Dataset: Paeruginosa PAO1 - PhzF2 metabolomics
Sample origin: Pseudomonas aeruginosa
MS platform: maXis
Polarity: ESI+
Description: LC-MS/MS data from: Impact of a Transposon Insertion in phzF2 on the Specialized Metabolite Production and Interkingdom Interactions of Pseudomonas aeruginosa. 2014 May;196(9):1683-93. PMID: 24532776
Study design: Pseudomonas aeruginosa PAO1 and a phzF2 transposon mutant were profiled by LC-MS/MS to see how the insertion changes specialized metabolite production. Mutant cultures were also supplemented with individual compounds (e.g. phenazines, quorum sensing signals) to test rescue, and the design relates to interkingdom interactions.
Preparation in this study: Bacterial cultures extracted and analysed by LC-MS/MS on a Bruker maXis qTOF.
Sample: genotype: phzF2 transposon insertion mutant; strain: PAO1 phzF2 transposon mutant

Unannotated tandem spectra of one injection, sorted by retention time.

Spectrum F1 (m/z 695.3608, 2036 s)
99.047:82 119.083:114 121.097:90 158.961:73 177.012:76 216.929:82 226.955:82 238.927:73 251.043:96 264.258:64 283.034:73 310.268:61 313.261:79 341.294:70 342.291:61 356.068:70 379.169:99 409.150:61 425.905:99 439.342:184 440.351:79 485.421:70 495.413:61 507.405:79 508.405:70 509.415:117 511.391:134 525.230:999 525.384:61 526.232:553 527.240:201 544.260:64 560.197:70 630.258:84 676.304:96 695.363:245

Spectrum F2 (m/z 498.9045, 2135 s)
90.977:87 121.014:78 122.018:97 137.006:100 138.981:91 158.964:999 165.099:60 171.099:81 190.052:69 199.098:66 205.111:60 225.065:63 226.951:250 227.021:60 227.945:81 239.114:66 294.940:72 339.272:91 365.290:72 392.336:72 433.837:57 469.265:109 486.991:66 496.263:66 496.356:94 497.256:72 497.327:57

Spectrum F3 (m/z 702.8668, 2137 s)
117.094:166 158.962:227 185.071:114 194.154:81 207.998:85 226.951:999 227.150:93 227.202:130 273.065:77 285.274:118 294.940:524 295.939:106 296.953:106 357.341:106 362.927:260 363.928:150 364.929:102 366.294:166 371.096:114 429.088:102 430.326:142 430.912:126 436.289:81 439.363:158 440.337:89 495.399:85 496.365:142 503.096:93 505.229:106 517.288:102 521.421:77 565.269:81 570.337:81 592.259:130 593.278:97 615.363:93

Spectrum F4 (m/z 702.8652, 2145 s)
95.084:88 108.086:80 130.065:75 157.106:111 158.965:329 159.961:80 161.020:72 207.997:83 226.952:999 227.198:70 227.957:158 294.289:65 294.938:313 295.020:91 295.936:78 355.062:78 359.021:60 359.089:85 362.927:145 371.326:75 372.124:88 390.160:72 408.289:62 430.928:60 439.334:91 440.351:67 461.254:67 475.197:67 507.916:80 521.395:93 521.444:210 590.215:67 592.267:72 659.262:62 678.743:72 700.399:60

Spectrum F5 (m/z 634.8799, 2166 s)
133.081:63 158.964:268 160.967:63 162.054:83 165.084:46 201.028:71 223.094:100 226.952:999 227.138:46 227.958:90 247.192:110 268.310:90 279.238:83 291.222:78 294.033:93 294.937:261 295.950:61 296.933:58 301.213:61 313.186:71 320.253:58 327.878:63 347.204:66 355.302:49 362.919:102 364.929:58 371.250:56 407.385:68 454.364:78 461.326:51 480.210:54 535.371:63 557.323:49 569.307:56 569.383:78 633.165:88

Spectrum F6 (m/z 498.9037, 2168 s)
104.988:111 111.043:101 121.014:172 137.007:91 153.124:78 158.964:999 171.005:94 179.962:81 193.086:88 205.105:78 224.123:65 226.952:257 294.937:85 302.142:107 305.110:85 424.379:81 482.353:72 497.389:75

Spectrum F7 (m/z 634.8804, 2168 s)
76.945:92 90.980:66 149.043:103 155.100:80 158.052:72 158.964:316 161.016:95 163.073:69 184.076:83 226.953:999 227.950:77 228.950:75 244.961:69 250.245:72 257.099:75 273.227:77 294.938:241 295.940:63 296.909:83 325.964:86 331.305:98 353.347:89 365.248:63 377.319:69 397.273:89 399.111:89 430.916:72 433.216:80 453.341:69 465.339:95 487.066:98 521.242:60 567.258:72 570.456:100 632.382:63 633.133:57

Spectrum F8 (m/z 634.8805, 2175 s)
115.077:71 158.964:355 159.974:65 184.061:63 188.088:86 197.085:48 198.080:73 209.125:73 217.017:54 226.952:999 227.955:115 245.204:65 255.242:52 291.235:59 294.941:117 296.159:65 305.103:48 309.284:86 353.220:48 362.920:69 376.250:90 389.846:50 398.293:59 423.204:52 425.327:56 432.951:48 439.349:67 467.367:46 497.354:54 498.224:59 519.377:63 565.308:46 567.818:71 569.288:67 570.281:56 583.512:50

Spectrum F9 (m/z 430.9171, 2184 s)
90.976:73 98.095:80 98.983:83 130.060:93 133.051:60 149.021:73 158.964:999 159.971:70 169.036:63 171.010:60 177.118:80 211.000:85 226.764:90 226.952:308 227.042:68 227.946:75 227.970:85 230.020:103 245.076:70 247.171:68 253.102:73 277.200:55 281.126:55 281.944:68 294.941:208 295.947:65 311.287:78 312.304:100 313.296:68 315.188:65 316.194:95 337.107:70 363.248:68 369.175:63 428.220:90 429.323:93

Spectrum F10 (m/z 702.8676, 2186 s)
124.079:98 141.164:73 155.011:60 158.961:282 159.974:73 184.071:60 195.004:69 207.998:135 223.057:62 226.953:999 233.187:100 250.894:98 294.939:215 299.067:82 306.923:73 313.271:71 315.101:60 354.302:60 362.930:224 371.116:71 390.247:60 425.240:73 429.097:64 430.914:102 439.341:58 440.885:75 451.259:60 498.904:69 516.226:75 521.451:131 523.429:62 562.521:62 566.879:62 681.321:71 699.390:75 700.391:67

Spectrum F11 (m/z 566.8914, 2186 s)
90.980:114 124.941:89 135.009:75 158.964:999 159.974:70 193.061:97 197.979:78 207.010:89 212.032:103 226.950:487 227.198:67 227.937:100 228.953:64 289.155:92 293.174:70 294.936:147 322.304:56 362.952:78 417.331:78 454.218:78 462.263:78 465.236:281 466.230:70 481.226:97 482.244:70 483.237:53 563.332:78 563.375:70 563.427:70 565.152:81 565.298:67

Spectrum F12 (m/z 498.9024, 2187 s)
44.928:82 72.056:88 90.981:105 120.972:94 133.086:74 137.004:82 139.003:165 153.001:108 155.115:68 158.965:999 159.971:85 160.977:74 162.972:97 171.018:108 191.019:85 205.048:68 220.132:71 226.951:434 230.920:77 231.177:85 239.148:65 294.945:57 354.309:71 362.941:65 367.202:94 394.191:54 430.314:79 441.299:65 455.270:54 479.339:60 497.248:57 497.330:102 497.366:85

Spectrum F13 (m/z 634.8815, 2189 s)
121.064:85 133.090:195 158.965:652 159.117:101 159.967:95 161.020:107 165.093:85 177.117:101 195.004:91 226.952:999 247.213:98 255.233:261 256.233:98 269.099:88 269.240:85 281.246:104 282.252:88 283.261:211 291.231:167 294.939:154 295.143:110 295.968:82 296.975:85 297.112:95 301.134:139 309.279:113 311.296:91 319.222:117 359.202:91 362.928:164 403.232:88 405.228:88 449.339:123 453.231:85 505.234:110 519.373:117

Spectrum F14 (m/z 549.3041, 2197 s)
104.993:34 149.022:63 155.015:43 162.127:32 193.051:34 194.990:28 198.972:27 208.000:135 209.048:65 210.061:40 211.062:33 227.750:32 233.112:27 235.129:42 253.098:30 276.079:35 277.145:27 282.052:31 295.160:32 341.306:51 353.306:27 367.243:33 367.327:50 379.173:999 380.175:201 381.174:65 387.238:37 397.166:27 443.190:29 443.254:47 444.266:32 461.270:97 463.268:28 503.192:30 547.387:37 549.301:51

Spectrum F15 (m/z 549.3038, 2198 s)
104.992:35 125.132:33 137.125:33 149.024:58 158.970:33 171.177:35 176.994:65 189.982:35 193.003:39 193.055:35 205.079:34 207.093:34 207.999:95 209.104:43 210.052:50 215.101:77 233.119:47 238.042:45 265.220:34 281.016:37 282.061:55 293.143:55 293.276:38 313.289:40 342.308:33 377.772:35 379.171:999 380.176:275 441.239:40 460.254:35 461.266:238 462.270:43 464.339:35 505.211:34 547.403:37 549.304:69

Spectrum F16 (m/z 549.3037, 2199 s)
104.992:73 120.961:57 173.027:23 173.051:27 187.169:26 194.053:26 195.003:27 207.997:63 208.943:24 209.048:57 211.062:26 215.102:44 230.929:26 233.108:63 277.148:24 279.347:24 293.143:30 339.283:23 341.308:113 354.313:22 358.192:26 358.391:22 361.157:22 367.327:58 379.171:999 380.173:185 381.179:62 382.290:27 397.171:46 443.257:46 445.261:29 461.264:168 462.264:34 465.322:24 478.246:36 549.305:49

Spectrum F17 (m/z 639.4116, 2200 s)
121.015:99 137.006:85 153.008:93 159.968:105 160.969:74 173.017:74 228.948:79 230.980:74 252.877:113 253.228:125 255.231:218 257.226:88 264.268:85 274.013:71 275.137:79 281.256:82 283.267:156 298.921:76 309.279:153 310.273:167 311.295:76 315.193:99 345.271:76 348.298:68 365.119:76 368.262:96 389.302:96 397.285:82 464.224:96 467.392:76 493.285:79 573.373:71 619.169:76 621.568:74 630.902:96 639.412:999

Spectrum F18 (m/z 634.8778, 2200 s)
97.045:72 149.101:82 151.146:82 158.964:440 178.117:84 180.005:89 195.001:77 226.779:60 226.952:999 227.964:99 228.941:89 243.143:89 255.236:75 273.213:72 274.221:91 281.249:205 291.225:72 292.231:79 294.944:197 295.936:70 309.280:130 311.271:70 311.299:96 333.246:77 335.248:65 338.273:82 340.310:65 356.068:89 362.926:75 365.157:101 379.177:63 407.311:84 430.904:70 442.198:65 632.444:63 633.158:89

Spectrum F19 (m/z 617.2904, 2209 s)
134.997:98 149.011:92 149.137:114 176.999:133 203.059:95 213.000:92 226.943:98 226.967:120 232.109:89 270.972:111 272.271:95 273.102:89 274.102:104 281.106:89 321.133:114 335.195:89 337.114:92 345.198:89 379.170:999 380.173:379 381.150:101 385.228:98 429.402:85 431.280:130 447.283:111 463.204:95 479.225:92 481.270:149 482.257:89 488.885:111 547.490:95 549.306:692 549.368:95 550.313:262 552.316:89 571.303:139

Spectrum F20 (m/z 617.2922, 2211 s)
104.109:61 123.119:57 129.992:74 137.009:83 138.056:57 177.028:59 193.020:70 209.015:74 215.108:55 227.957:59 233.115:72 241.096:57 275.121:72 279.095:68 293.296:55 309.039:68 321.158:53 346.244:106 363.258:68 379.169:999 379.374:55 380.172:267 381.177:129 392.320:55 419.161:57 467.241:95 481.247:70 522.432:68 549.304:330 550.271:119 550.314:193 551.323:57 557.396:63 615.274:74 615.442:57 615.571:70

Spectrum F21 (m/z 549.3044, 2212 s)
104.995:22 120.966:22 123.062:12 133.086:11 149.015:29 193.056:12 194.049:12 207.998:25 211.042:10 212.061:11 213.015:13 215.102:22 216.106:10 233.112:78 264.032:13 275.114:12 282.033:13 322.697:12 323.816:11 341.306:23 344.197:11 345.242:10 379.108:12 379.171:999 380.175:164 380.309:11 381.177:46 381.295:13 403.228:13 415.277:11 443.251:21 461.268:30 462.275:16 505.211:10 529.285:11 549.304:27

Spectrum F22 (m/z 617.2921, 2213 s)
104.994:80 141.166:50 149.023:50 153.131:45 158.964:40 171.008:54 190.079:68 190.148:62 194.979:54 215.105:40 220.017:55 226.949:64 234.111:57 276.122:43 337.103:36 345.234:42 366.222:50 379.172:999 380.179:127 381.178:94 382.189:38 386.244:45 403.236:54 467.239:54 481.266:62 519.395:52 549.303:392 550.312:128 550.599:38 551.321:42 552.317:54 598.558:43 607.434:55 614.560:38 615.438:45 615.472:50

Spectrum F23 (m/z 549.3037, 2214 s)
104.994:54 120.966:21 149.020:30 177.104:18 193.056:26 193.125:18 195.001:18 207.809:16 207.999:26 215.101:16 216.110:20 233.113:80 247.080:16 256.943:16 282.034:19 292.242:17 293.147:22 309.126:17 340.303:27 341.308:40 345.264:16 351.132:33 352.133:18 367.319:25 379.171:999 379.290:16 379.324:20 380.176:281 381.182:57 460.245:17 461.272:107 462.272:26 481.235:17 481.284:20 503.233:17 549.304:53

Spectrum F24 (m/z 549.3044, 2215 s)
104.993:52 121.063:31 134.997:32 149.015:121 150.023:47 165.081:34 189.992:66 195.004:46 207.030:32 207.995:82 209.048:58 233.047:35 233.110:85 271.152:39 282.047:32 293.135:31 335.159:44 335.891:35 341.303:75 342.294:33 345.238:44 346.255:52 363.285:31 367.239:35 367.322:59 379.172:999 380.177:230 381.179:174 381.295:37 382.297:33 397.182:31 443.247:58 461.268:177 462.344:36 547.350:32 547.411:33

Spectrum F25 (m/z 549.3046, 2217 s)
193.052:79 195.002:48 196.050:63 198.974:62 208.000:111 209.049:91 213.986:51 215.100:86 233.113:108 234.099:48 234.126:56 248.207:54 277.138:56 293.140:63 293.170:49 298.192:48 316.243:48 339.309:65 341.311:190 342.297:46 345.246:147 345.963:49 351.140:103 367.319:142 368.311:48 379.172:999 380.172:317 380.242:49 381.167:80 443.263:52 444.254:85 461.268:120 463.328:46 481.139:62 481.829:52 547.308:68

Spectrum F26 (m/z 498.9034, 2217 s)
90.976:227 101.108:87 133.083:62 139.009:57 158.963:999 160.972:65 161.014:87 171.143:57 201.034:70 205.108:65 206.103:89 226.953:279 227.198:87 227.948:54 228.989:70 240.106:62 294.939:176 295.091:92 321.090:54 327.143:51 327.222:70 335.228:65 337.972:60 343.153:81 375.945:57 411.422:73 459.149:62 497.061:60

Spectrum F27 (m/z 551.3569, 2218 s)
104.990:71 120.975:89 149.014:63 161.998:53 173.014:65 189.991:53 198.967:121 207.998:55 226.171:59 233.111:109 282.037:119 293.147:69 294.115:71 299.117:53 320.164:53 321.137:53 342.310:55 345.238:113 351.147:73 367.299:127 379.173:661 380.174:273 381.194:63 381.300:61 383.317:61 407.203:63 411.842:53 413.216:59 413.277:59 417.359:55 461.270:127 481.263:127 487.338:63 514.185:59 549.312:109 551.358:999

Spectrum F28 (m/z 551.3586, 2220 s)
110.022:63 128.960:91 144.077:93 149.023:82 158.961:72 173.017:77 189.981:66 194.055:61 195.040:66 198.972:68 207.038:61 207.222:77 209.047:68 232.971:75 233.117:134 255.233:72 297.149:66 298.306:63 329.176:66 335.130:63 341.306:202 342.317:63 345.253:102 346.241:91 351.138:97 367.320:79 369.799:63 379.168:576 380.172:113 443.238:79 446.290:68 461.268:152 462.270:177 463.286:75 497.301:77 551.357:999

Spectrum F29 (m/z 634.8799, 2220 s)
90.978:180 158.964:522 159.964:56 163.107:87 171.010:62 176.979:81 179.005:81 184.074:79 205.131:90 208.001:95 215.017:93 225.015:70 226.752:67 226.952:999 227.957:171 228.947:65 281.109:65 282.281:70 294.938:210 296.930:73 296.991:90 313.176:87 315.183:98 320.884:67 321.112:79 337.231:67 362.918:132 365.131:87 387.254:67 431.309:87 503.232:59 533.077:73 547.425:67 565.251:101 570.380:79 578.529:95

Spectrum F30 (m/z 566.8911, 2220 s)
90.979:75 102.093:102 109.104:87 113.071:69 134.991:72 138.960:60 149.053:84 158.963:999 159.122:81 161.017:102 167.146:93 201.009:99 226.953:769 228.956:105 294.944:87 296.995:63 299.310:81 300.288:66 304.176:93 310.327:111 343.138:81 381.174:99 395.159:81 415.196:87 429.304:72 465.233:69 465.253:63 465.268:135 481.231:78 483.250:147 524.413:90 527.451:60 565.290:108
